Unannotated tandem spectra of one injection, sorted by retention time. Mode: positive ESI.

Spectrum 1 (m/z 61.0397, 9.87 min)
61.0398(100.0), 61.0478(65.8), 61.0649(27.9), 61.0842(22.7), 61.0285(17.1), 61.0779(4.0)

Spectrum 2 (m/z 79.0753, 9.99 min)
63.9978(100.0), 61.0107(35.4), 62.0185(8.7)

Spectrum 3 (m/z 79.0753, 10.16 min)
63.9978(100.0), 61.0107(35.7), 62.0185(8.5)

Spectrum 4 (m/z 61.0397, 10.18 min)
61.0398(100.0), 58.5182(1.0)

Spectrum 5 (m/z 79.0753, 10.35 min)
63.9978(100.0), 61.0107(35.7), 62.0186(7.5)

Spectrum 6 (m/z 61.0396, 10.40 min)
61.0398(100.0), 50.0655(0.8)

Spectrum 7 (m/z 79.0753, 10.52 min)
63.9978(100.0), 61.0107(34.8), 62.0185(8.2)

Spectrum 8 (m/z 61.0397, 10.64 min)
61.0398(100.0), 61.0478(71.0), 61.0649(44.9), 61.0842(26.0), 61.0285(14.0)

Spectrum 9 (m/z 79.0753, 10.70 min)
63.9978(100.0), 61.0107(36.2), 62.0186(8.7)

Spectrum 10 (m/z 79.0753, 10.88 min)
63.9978(100.0), 61.0108(36.4), 62.0186(8.4)

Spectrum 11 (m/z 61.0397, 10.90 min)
61.0398(100.0), 61.0478(66.1), 61.0649(47.2), 61.0842(27.0), 61.0109(1.1)

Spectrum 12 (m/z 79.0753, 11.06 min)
63.9978(100.0), 61.0107(35.8), 62.0185(8.7)

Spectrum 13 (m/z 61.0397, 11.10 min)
61.0398(100.0), 61.0478(65.1), 61.0649(50.6), 61.0842(31.1), 61.0779(7.7), 61.0108(2.3)

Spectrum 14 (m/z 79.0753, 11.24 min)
63.9978(100.0), 61.0107(35.0), 62.0185(7.3)

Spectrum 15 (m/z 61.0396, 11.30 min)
61.0398(100.0), 56.5921(1.2)

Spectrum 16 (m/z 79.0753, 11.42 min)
63.9978(100.0), 61.0107(34.7), 62.0186(7.4)

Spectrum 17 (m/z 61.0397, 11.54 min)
61.0398(100.0), 55.9885(0.8)

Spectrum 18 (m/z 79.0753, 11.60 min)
63.9978(100.0), 61.0107(36.1), 62.0185(8.5), 62.9900(4.4)

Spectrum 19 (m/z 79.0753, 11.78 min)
63.9978(100.0), 61.0107(34.1), 62.0185(8.3)

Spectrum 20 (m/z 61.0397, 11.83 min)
61.0398(100.0), 61.0649(64.7), 61.0478(55.1), 61.0842(36.9), 61.0107(1.6)

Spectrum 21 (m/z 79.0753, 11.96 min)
63.9978(100.0), 61.0107(36.4), 62.0185(8.3), 62.9900(4.0)

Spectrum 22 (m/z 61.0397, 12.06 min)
61.0398(100.0), 53.9371(1.0), 56.9916(0.9)

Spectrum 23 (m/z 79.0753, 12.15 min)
63.9978(100.0), 61.0107(33.4), 62.0185(7.9)

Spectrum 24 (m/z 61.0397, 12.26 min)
61.0397(100.0), 61.0648(79.1), 61.0478(61.8), 61.0842(42.9), 61.0107(1.8)

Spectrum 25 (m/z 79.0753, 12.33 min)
63.9978(100.0), 61.0107(36.5), 62.0185(8.5)

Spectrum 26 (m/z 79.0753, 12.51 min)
63.9978(100.0), 61.0107(35.9), 62.0185(8.1)

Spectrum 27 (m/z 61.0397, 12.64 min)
61.0649(100.0), 61.0398(94.5), 61.0478(53.1), 61.0842(46.8), 61.0107(2.1)

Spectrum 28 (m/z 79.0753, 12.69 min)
63.9978(100.0), 61.0107(35.3), 62.0185(8.3)

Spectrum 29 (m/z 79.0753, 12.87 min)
63.9978(100.0), 61.0107(34.9), 62.0185(8.1)

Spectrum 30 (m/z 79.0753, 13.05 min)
63.9978(100.0), 61.0107(36.4), 62.0185(8.2)

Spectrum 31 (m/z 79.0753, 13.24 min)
63.9978(100.0), 61.0107(34.3), 62.0186(7.9)

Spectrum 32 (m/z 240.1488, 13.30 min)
240.1490(100.0), 103.0753(2.2), 59.0492(1.4), 168.0389(0.9), 169.0464(0.8)

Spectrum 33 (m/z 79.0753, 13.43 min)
63.9978(100.0), 61.0107(36.2), 62.0185(7.9)

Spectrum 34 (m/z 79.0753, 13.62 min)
63.9978(100.0), 61.0107(35.9), 62.0186(8.1)

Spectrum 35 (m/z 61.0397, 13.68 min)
61.0649(100.0), 61.0398(77.5), 61.0478(53.3), 61.0842(51.2), 61.0108(1.3), 60.1192(1.0)

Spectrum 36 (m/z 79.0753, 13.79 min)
63.9978(100.0), 61.0107(33.1), 62.0185(7.8)

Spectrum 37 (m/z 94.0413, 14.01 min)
94.0413(100.0), 66.0464(11.2), 65.0385(1.2), 53.0387(1.2), 73.9260(0.7)

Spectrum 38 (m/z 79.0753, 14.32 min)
63.9978(100.0), 61.0107(35.9), 62.0185(8.2)

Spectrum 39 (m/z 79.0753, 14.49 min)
63.9978(100.0), 61.0107(36.5), 62.0186(7.6)

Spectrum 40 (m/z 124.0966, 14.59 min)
106.0746(100.0), 96.0444(99.7), 104.0703(55.1), 96.0807(54.8), 82.0732(44.7), 56.0496(39.6), 59.9303(39.3), 113.0866(30.9), 78.0476(28.7), 81.0696(26.9), 58.0844(25.5)

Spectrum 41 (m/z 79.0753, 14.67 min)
63.9978(100.0), 61.0107(34.7), 62.0185(7.7)

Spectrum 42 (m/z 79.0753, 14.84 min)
63.9978(100.0), 61.0107(34.2), 62.0185(7.4)

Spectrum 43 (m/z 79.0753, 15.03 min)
63.9978(100.0), 61.0107(35.7), 62.0186(8.2)

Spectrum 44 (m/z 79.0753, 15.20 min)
63.9978(100.0), 61.0107(33.3), 62.0185(8.5)

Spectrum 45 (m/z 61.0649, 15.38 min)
61.0649(100.0), 61.0397(53.8), 61.0478(27.0), 61.0842(17.8), 61.0106(0.8)

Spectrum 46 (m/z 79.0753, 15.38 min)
63.9978(100.0), 61.0107(34.4), 62.0185(8.6)

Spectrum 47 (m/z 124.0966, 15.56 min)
106.0748(100.0), 96.0444(92.0), 56.0497(82.1), 82.0732(67.7), 96.0807(51.4), 104.0705(40.7), 53.9179(31.9), 92.9551(29.2), 94.9542(28.6), 92.0853(28.5), 114.9862(28.0)

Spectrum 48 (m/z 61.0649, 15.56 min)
61.0649(100.0), 50.9630(0.5)

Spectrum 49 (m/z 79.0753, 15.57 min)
63.9978(100.0), 61.0107(34.3), 62.0186(7.9), 62.9900(4.3)

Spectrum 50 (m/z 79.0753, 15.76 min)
63.9978(100.0), 61.0107(34.4), 62.0185(8.2), 62.9900(4.0)

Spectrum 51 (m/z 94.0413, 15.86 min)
94.0413(100.0), 66.0464(17.8), 53.0387(2.7), 65.0386(2.4), 64.9760(1.4)

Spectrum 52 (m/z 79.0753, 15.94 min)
63.9978(100.0), 61.0108(36.2), 62.0186(8.0)

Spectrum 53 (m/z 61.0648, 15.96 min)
61.0649(100.0), 61.0398(38.5), 61.0479(17.7)

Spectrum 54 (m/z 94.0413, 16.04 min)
94.0413(100.0), 66.0464(14.4), 65.0386(1.5)

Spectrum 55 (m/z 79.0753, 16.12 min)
63.9978(100.0), 61.0107(34.1), 62.0186(8.1)

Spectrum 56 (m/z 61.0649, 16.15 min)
61.0649(100.0), 61.0398(40.4), 61.0478(16.4), 61.0869(0.9)

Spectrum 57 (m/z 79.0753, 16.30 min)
63.9978(100.0), 61.0107(36.8), 62.0186(8.4)

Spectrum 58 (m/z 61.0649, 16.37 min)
61.0649(100.0), 61.0397(40.2), 61.0478(13.5), 61.0870(0.7)

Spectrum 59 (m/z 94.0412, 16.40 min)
94.0413(100.0), 66.0464(13.1), 65.0386(1.7)

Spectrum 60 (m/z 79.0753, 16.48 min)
63.9978(100.0), 61.0107(31.4), 62.0185(7.0)

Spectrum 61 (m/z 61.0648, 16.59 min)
61.0649(100.0), 61.0397(37.1), 61.0478(12.9)

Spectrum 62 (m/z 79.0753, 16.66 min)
63.9978(100.0), 61.0107(31.4), 62.0186(8.1), 62.9900(4.1)

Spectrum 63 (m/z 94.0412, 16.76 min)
94.0413(100.0), 66.0464(12.9), 65.0386(1.5), 92.0575(0.9), 54.0794(0.8)

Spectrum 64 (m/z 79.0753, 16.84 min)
63.9978(100.0), 61.0107(36.4), 62.0185(8.5)

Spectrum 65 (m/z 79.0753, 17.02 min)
63.9978(100.0), 61.0107(34.0), 62.0185(7.4)

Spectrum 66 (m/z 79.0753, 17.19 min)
63.9978(100.0), 61.0107(35.1), 62.0185(7.8)

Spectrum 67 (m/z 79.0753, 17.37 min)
63.9978(100.0), 61.0107(31.5), 62.0186(7.5)

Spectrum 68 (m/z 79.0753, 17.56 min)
63.9978(100.0), 61.0107(37.3), 62.0185(7.8)

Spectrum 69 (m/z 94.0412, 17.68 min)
94.0413(100.0), 66.0464(14.5), 53.0388(2.0), 92.0573(1.7), 65.0386(1.4)

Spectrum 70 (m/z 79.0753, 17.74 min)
63.9978(100.0), 61.0107(34.3), 62.0186(8.0)

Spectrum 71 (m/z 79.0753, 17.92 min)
63.9978(100.0), 61.0107(32.8), 62.0185(7.2)

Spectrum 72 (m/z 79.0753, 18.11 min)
63.9978(100.0), 61.0108(33.6), 62.0186(9.2), 62.9900(5.4)

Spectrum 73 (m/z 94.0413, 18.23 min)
94.0413(100.0), 66.0464(16.4), 53.0387(1.8), 65.0386(1.4), 72.9752(1.2)

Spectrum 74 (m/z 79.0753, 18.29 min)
63.9978(100.0), 61.0108(35.4), 62.0185(8.2)

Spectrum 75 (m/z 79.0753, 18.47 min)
63.9978(100.0), 61.0108(31.5), 62.0186(7.9)

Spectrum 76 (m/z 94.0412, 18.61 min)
94.0413(100.0), 66.0464(15.4), 53.0387(1.9), 65.0386(1.8), 63.0921(1.4)

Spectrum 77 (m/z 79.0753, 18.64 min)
63.9978(100.0), 61.0108(39.4), 62.0185(8.4)

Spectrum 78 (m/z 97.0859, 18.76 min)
55.0544(100.0), 69.0699(92.1), 79.0542(91.2), 67.0543(64.1), 55.0180(58.2), 69.0448(45.3)

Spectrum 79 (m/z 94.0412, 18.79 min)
94.0413(100.0), 66.0464(15.7), 65.0386(1.5), 77.0300(1.2)

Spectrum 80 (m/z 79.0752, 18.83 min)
63.9978(100.0), 61.0107(29.0), 62.0186(6.2)

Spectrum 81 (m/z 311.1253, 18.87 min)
142.9385(100.0), 311.1258(45.9)

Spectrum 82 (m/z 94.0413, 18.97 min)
94.0413(100.0), 66.0464(13.8), 65.0385(1.4), 83.9900(0.8), 53.0387(0.7)

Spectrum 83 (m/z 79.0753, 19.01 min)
63.9978(100.0), 61.0107(35.7), 62.0186(9.5)

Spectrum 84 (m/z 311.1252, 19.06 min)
142.9384(100.0), 311.1257(46.4)

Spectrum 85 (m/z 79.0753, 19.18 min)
63.9978(100.0), 61.0107(36.3), 62.0186(6.0), 62.9899(5.6)

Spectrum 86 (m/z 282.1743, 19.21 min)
282.1754(100.0), 264.0625(33.3), 268.1042(18.2), 122.1031(8.6), 133.0247(7.7)

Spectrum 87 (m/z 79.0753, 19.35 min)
63.9978(100.0), 61.0107(40.2), 62.0186(5.0)

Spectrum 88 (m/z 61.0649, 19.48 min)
61.0649(100.0), 61.0397(17.6)

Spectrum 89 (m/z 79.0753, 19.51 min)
63.9978(100.0), 61.0107(34.5), 62.0185(9.9), 62.9900(5.0)

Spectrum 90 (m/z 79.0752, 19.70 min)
63.9978(100.0), 61.0107(32.4), 62.0185(5.2)

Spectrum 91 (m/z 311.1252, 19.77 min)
142.9384(100.0), 311.1255(45.1)

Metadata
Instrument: Q Exactive HF
Sample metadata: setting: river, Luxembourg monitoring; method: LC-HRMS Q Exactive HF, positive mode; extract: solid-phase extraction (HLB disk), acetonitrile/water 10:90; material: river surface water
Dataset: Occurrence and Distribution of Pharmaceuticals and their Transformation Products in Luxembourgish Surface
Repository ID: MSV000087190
